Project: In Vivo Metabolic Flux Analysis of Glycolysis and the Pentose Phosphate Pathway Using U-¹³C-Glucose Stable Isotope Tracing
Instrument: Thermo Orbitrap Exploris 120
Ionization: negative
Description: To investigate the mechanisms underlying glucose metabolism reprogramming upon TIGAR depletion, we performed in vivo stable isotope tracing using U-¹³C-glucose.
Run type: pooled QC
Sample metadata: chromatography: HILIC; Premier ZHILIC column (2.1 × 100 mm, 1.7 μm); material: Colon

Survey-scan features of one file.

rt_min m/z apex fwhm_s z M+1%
5.27 712.2894 3.4e5 2 1 32
5.27 969.1852 9.5e5 3 1 48
5.27 306.0671 4.3e5 2 - -
5.28 179.0561 1.1e6 3 - -
5.28 1009.1646 9.9e5 3 1 40
5.28 335.0749 6.2e5 2 1 14
5.28 719.0194 3.4e5 2 1 37
5.28 562.0358 3.3e5 2 - -
5.28 87.0087 1.5e6 2 - -
5.28 304.0787 7.5e5 5 - -
5.28 236.9713 6.1e5 4 - -
5.28 684.0837 4.0e5 2 1 23
5.28 578.0097 3.0e5 2 - -
5.28 744.1052 2.9e5 2 - -
5.29 808.1185 2.1e6 3 1 27
5.29 188.9626 1.1e6 1 - -
5.29 425.0806 1.0e6 2 1 15
5.29 232.0827 9.0e5 2 - -
5.29 432.5765 7.0e5 2 2 35
5.29 175.0248 5.5e5 2 - -
5.29 460.0252 3.2e5 3 - -
5.29 993.6561 6.8e5 2 2 101
5.29 652.0464 6.5e5 2 1 19
5.29 99.0088 4.7e5 12 - -
5.30 190.9516 2.1e6 1 - -
5.30 71.0138 1.7e6 2 1 4
5.30 165.0405 9.6e5 5 - -
5.30 194.9004 7.2e5 3 - -
5.30 211.9107 6.5e5 2 1 14
5.30 86.0111 3.7e5 2 - -
5.30 615.1541 3.6e5 4 - -
5.30 265.9335 2.6e5 2 - -
5.30 176.8898 2.6e5 2 - -
5.30 71.0139 1.7e6 2 1 4
5.30 197.8950 1.6e6 4 - -
5.30 222.9778 1.1e6 2 - -
5.30 183.9705 1.1e6 1 - -
5.30 253.0500 1.0e6 2 - -
5.30 376.9266 8.2e5 2 - -
5.30 796.0765 6.8e5 2 1 32
5.30 179.8844 5.3e5 2 - -
5.30 180.9000 4.6e5 2 - -
5.30 173.0091 4.2e5 8 - -
5.30 208.9161 3.5e5 3 - -
5.30 96.9695 3.3e5 1 - -
5.30 943.0045 3.0e5 2 - -
5.31 225.0616 1.9e6 8 - -
5.31 175.0248 9.5e5 6 - -
5.31 321.1303 9.4e5 4 - -
5.31 100.9336 9.0e5 1 - -
5.31 198.8932 4.1e5 4 - -
5.31 831.1368 3.2e5 2 - -
5.31 178.0721 2.8e5 2 - -
5.31 866.0736 5.3e5 2 - -
5.31 243.9763 5.1e5 3 - -
5.31 204.0513 4.6e5 2 - -
5.31 280.0205 4.4e5 1 - -
5.31 812.0503 3.2e5 2 - -
5.32 188.9626 2.1e6 2 - -
5.32 218.0670 1.9e6 2 1 10
5.32 809.1552 1.6e6 2 1 30
5.32 281.9839 1.5e6 2 - -
5.32 262.9846 1.1e6 3 - -
5.32 261.9866 8.3e5 3 - -
5.32 314.9560 6.4e5 1 - -
5.32 101.0244 6.3e5 8 - -
5.32 865.0746 6.0e5 2 - -
5.32 85.0295 5.5e5 2 - -
5.32 342.9112 5.5e5 2 - -
5.32 96.9695 5.1e5 2 - -
5.32 349.0186 2.4e6 2 1 14
5.32 115.9207 4.1e5 1 - -
5.32 184.9709 3.9e5 3 - -
5.32 262.0393 3.1e5 2 - -
5.32 263.9823 2.7e5 2 - -
5.32 120.0316 2.6e5 8 - -
5.33 315.0810 2.3e6 2 - -
5.33 129.0194 2.1e6 7 - -
5.33 350.0165 2.1e6 2 - -
5.33 147.0299 1.7e6 4 - -
5.33 147.0429 1.6e6 2 - -
5.33 426.9868 1.3e6 3 - -
5.33 227.9606 6.6e5 3 - -
5.33 408.9761 4.7e5 3 - -
5.33 139.9810 4.2e5 1 - -
5.33 937.1503 4.2e5 3 - -
5.33 255.0723 3.7e5 3 - -
5.33 371.0007 2.9e5 1 - -
5.33 201.0710 1.9e6 3 - -
5.33 245.9711 1.8e6 2 - -
5.33 165.9602 8.7e5 2 - -
5.33 110.9840 7.5e5 3 - -
5.33 168.0278 6.2e5 3 - -
5.33 407.0126 5.9e5 2 - -
5.33 272.7339 5.0e5 2 3 80
5.33 556.0838 4.8e5 3 - -
5.33 98.0247 4.6e5 2 - -
5.33 244.9740 3.9e5 2 - -
5.33 129.0324 3.6e5 2 - -
5.34 442.0732 1.3e6 2 - -
5.34 363.0377 7.0e5 3 - -
5.34 458.0473 6.0e5 2 - -
5.34 958.1290 4.4e5 1 - -
5.34 476.0107 4.0e5 2 - -
5.34 273.3408 3.5e5 1 - -
5.34 936.1473 1.4e6 3 - -
5.34 620.1010 1.4e6 3 1 25
5.34 477.0087 1.3e6 2 - -
5.34 735.1770 4.9e5 2 - -
5.34 578.1240 3.4e5 4 - -
5.34 606.8365 3.2e5 2 - -
5.34 293.1791 2.9e5 4 - -
5.34 314.0188 1.8e6 6 - -
5.34 843.1106 1.4e6 2 1 29
5.34 241.0119 1.4e6 3 - -
5.34 585.0392 1.4e6 2 - -
5.34 859.0842 7.0e5 2 - -
5.34 582.1441 5.3e5 3 - -
5.34 751.0540 4.3e5 2 - -
5.34 715.9926 3.8e5 2 - -
5.34 78.9597 3.3e5 1 - -
5.35 370.9688 2.2e6 2 1 10
5.35 133.0335 1.3e6 1 - -
5.35 878.0462 9.9e5 1 - -
5.35 335.0032 7.9e5 4 - -
5.35 158.9391 6.3e5 9 - -
5.35 273.3448 4.4e5 2 - -
5.35 290.0340 1.2e6 6 - -
5.35 541.1177 1.1e6 3 1 24
5.35 265.1480 9.2e5 8 - -
5.35 159.0299 4.9e5 2 - -
5.35 609.0487 4.4e5 1 - -
5.35 625.1019 3.5e5 1 - -
5.35 595.0329 2.5e5 2 - -
5.36 461.9953 6.1e5 1 - -
5.36 777.2072 5.4e5 4 - -
5.36 737.0385 4.7e5 1 - -
5.36 74.0247 3.7e5 2 - -
5.36 249.9720 2.5e5 2 - -
5.36 231.0622 2.4e6 1 - -
5.36 114.0197 1.5e6 1 - -
5.36 336.0010 1.0e6 3 - -
5.36 462.9930 9.3e5 2 - -
5.36 351.0568 4.2e5 1 - -
5.36 444.0314 4.2e5 1 - -
5.36 336.9986 2.7e5 2 - -
5.37 210.9105 2.5e6 2 - -
5.37 100.9336 2.3e6 1 - -
5.37 111.0088 1.6e6 5 1 9
5.37 87.0087 1.5e6 2 - -
5.37 194.9058 1.2e6 1 - -
5.37 428.0575 1.1e6 2 - -
5.37 307.1147 1.1e6 3 1 14
5.37 608.1502 3.9e5 2 - -
5.37 113.0244 3.8e5 5 - -
5.37 288.8878 1.4e6 4 - -
5.37 75.0088 1.3e6 4 - -
5.37 115.9207 1.2e6 1 - -
5.37 301.0654 4.7e5 4 - -
5.37 269.0878 4.4e5 3 - -
5.37 259.0130 3.8e5 2 - -
5.38 71.0138 1.2e6 2 - -
5.38 193.0353 1.1e6 2 - -
5.38 84.9387 4.0e5 2 - -
5.38 362.9940 3.6e5 4 - -
5.38 357.9828 3.3e5 2 - -
5.38 116.0353 2.9e5 3 - -
5.38 72.9931 2.6e5 3 - -
5.38 100.9336 2.4e6 2 - -
5.38 147.0299 1.4e6 4 1 6
5.38 406.0017 4.7e5 4 - -
5.38 101.9338 2.6e5 4 - -
5.38 320.9875 2.2e6 4 1 11
5.38 287.0497 1.7e6 4 1 11
5.38 125.9653 1.5e6 4 - -
5.38 143.9758 1.5e6 4 - -
5.38 115.9207 1.2e6 2 - -
5.38 231.9555 7.1e5 4 - -
5.38 510.9423 4.6e5 4 - -
5.38 225.0993 3.7e5 3 - -
5.38 358.9433 2.8e5 4 - -
5.38 278.0340 2.6e5 4 - -
5.39 71.0138 1.1e6 2 - -
5.39 343.9671 7.2e5 4 - -
5.39 342.9693 5.6e5 4 1 11
5.39 272.8832 3.8e5 4 - -
5.39 328.0585 3.2e5 5 - -
5.39 511.9398 2.9e5 3 1 37
5.39 87.0087 1.2e6 4 - -
5.39 133.0142 5.0e5 8 - -
5.39 99.9258 3.8e5 4 - -
5.39 303.0236 3.4e5 3 - -
5.40 247.9711 1.9e6 11 - -
5.40 265.0830 3.7e5 2 1 16
5.40 194.9058 2.3e6 4 - -
5.40 243.0623 1.4e6 2 1 12
5.40 274.1045 9.9e5 3 1 17
5.40 359.9410 3.0e5 4 - -
5.40 126.0031 2.6e5 1 - -
5.40 275.0885 2.5e5 2 - -
